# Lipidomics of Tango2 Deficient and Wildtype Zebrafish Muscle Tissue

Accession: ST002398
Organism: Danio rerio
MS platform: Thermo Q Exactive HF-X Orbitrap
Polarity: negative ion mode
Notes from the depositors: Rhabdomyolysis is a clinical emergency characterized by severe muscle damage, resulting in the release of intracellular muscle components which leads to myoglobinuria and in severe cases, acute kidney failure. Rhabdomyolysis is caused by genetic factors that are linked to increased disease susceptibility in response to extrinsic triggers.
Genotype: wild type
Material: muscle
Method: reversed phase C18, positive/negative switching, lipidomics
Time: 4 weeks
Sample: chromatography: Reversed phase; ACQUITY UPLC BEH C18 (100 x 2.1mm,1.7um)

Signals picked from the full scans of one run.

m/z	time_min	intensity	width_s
581.0538	2.17	6.3e5	20
604.1558	2.17	3.8e5	10
434.2375	2.17	3.1e5	13
491.2582	2.17	2.9e5	24
204.9893	2.17	1.6e5	8
297.2440	2.19	1.1e6	29
474.2633	2.19	8.1e5	17
216.9890	2.19	2.6e5	65
299.9191	2.19	2.3e5	13
247.0000	2.19	1.8e5	11
206.9726	2.22	6.1e5	61
365.2702	2.22	3.0e5	23
385.2963	2.22	1.8e5	18
481.0093	2.24	2.5e5	21
358.9946	2.24	1.5e5	13
397.2275	2.26	1.2e6	13
823.0756	2.26	3.3e5	14
386.2379	2.26	2.0e5	10
539.0322	2.26	1.8e5	16
228.9895	2.26	1.6e5	7
311.2595	2.29	3.4e5	33
452.2788	2.29	2.5e5	17
861.6023	2.29	2.3e5	13
441.2533	2.31	5.5e5	23
221.1548	2.31	3.1e5	10
862.5254	2.31	2.5e5	37
489.2788	2.34	8.7e5	14
327.2334	2.34	6.3e5	23
485.2802	2.34	3.4e5	34
471.0250	2.34	2.7e5	199
301.6888	2.34	2.4e5	27
356.9982	2.34	1.8e5	7
505.3216	2.36	1.5e6	10
528.3107	2.36	8.0e5	20
478.2950	2.36	6.5e5	21
351.2213	2.36	3.1e5	14
735.3009	2.36	3.0e5	14
494.1070	2.36	2.9e5	30
323.0126	2.36	2.2e5	21
415.0174	2.36	1.9e5	31
